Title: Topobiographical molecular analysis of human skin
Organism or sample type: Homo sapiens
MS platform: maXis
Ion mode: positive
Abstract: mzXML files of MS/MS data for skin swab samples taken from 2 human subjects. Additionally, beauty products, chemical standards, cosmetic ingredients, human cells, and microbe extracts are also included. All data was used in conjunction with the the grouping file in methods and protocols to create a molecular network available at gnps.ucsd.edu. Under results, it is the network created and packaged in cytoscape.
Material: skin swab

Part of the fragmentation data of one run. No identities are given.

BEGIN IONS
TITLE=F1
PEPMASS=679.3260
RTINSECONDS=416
337.1059 465
338.1053 95
339.1057 45
365.1364 999
366.1376 160
677.4810 766
END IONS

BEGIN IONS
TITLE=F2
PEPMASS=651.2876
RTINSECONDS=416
163.0738 41
173.1524 90
231.1942 75
337.1049 999
338.1082 165
339.1106 41
365.1356 164
366.1427 82
434.0720 56
END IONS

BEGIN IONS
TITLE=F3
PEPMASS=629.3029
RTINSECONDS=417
204.1451 383
229.1975 383
256.0811 350
261.1063 999
329.0171 333
338.1069 816
354.7604 333
365.1320 549
393.2000 466
431.3960 366
437.3521 350
443.3582 383
462.3198 366
472.3556 383
507.2115 366
537.7614 416
591.2283 366
611.4313 633
END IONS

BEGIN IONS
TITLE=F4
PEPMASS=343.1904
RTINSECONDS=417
105.0336 293
106.0370 42
134.1343 50
135.0454 46
163.0756 999
164.0770 131
201.1676 54
233.0665 42
269.1384 48
308.2897 46
340.7189 46
341.2713 75
END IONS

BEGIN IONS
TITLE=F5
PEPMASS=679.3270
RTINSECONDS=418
337.1058 592
338.1054 84
365.1349 999
366.1399 245
677.4775 95
END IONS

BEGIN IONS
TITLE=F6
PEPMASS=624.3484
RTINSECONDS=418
105.0326 399
162.9605 50
163.0759 999
164.0774 192
221.1174 155
222.1259 55
227.1675 50
239.1706 57
298.9367 57
325.1879 55
337.1081 118
369.1304 98
370.1354 52
427.1668 68
520.9381 61
537.2272 61
542.6185 68
609.4572 52
END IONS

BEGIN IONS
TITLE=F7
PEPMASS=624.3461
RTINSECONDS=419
105.0333 166
163.0761 999
164.0764 103
221.1174 134
369.1328 107
427.1744 114
END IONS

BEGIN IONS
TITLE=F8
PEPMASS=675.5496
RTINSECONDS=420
133.0860 46
337.1035 523
338.1063 66
343.1548 48
365.1366 999
366.1417 132
668.4881 46
END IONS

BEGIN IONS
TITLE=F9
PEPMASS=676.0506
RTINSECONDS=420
337.1036 480
365.1362 999
366.1391 172
END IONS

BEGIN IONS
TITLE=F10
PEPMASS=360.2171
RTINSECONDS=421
105.0333 266
106.0320 42
163.0748 999
164.0790 138
END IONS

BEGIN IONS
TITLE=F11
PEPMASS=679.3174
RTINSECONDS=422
337.1056 585
338.1063 68
365.1350 999
366.1405 239
367.1398 48
677.4475 53
END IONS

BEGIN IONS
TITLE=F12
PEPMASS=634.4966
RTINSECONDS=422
117.0913 160
164.1175 111
284.2713 111
289.1527 111
325.1990 139
333.1961 111
337.1050 115
377.2220 143
444.3560 111
622.9466 254
623.4366 172
627.4149 115
631.2422 156
631.4501 999
631.9522 552
632.2405 106
632.4526 860
632.9545 299
END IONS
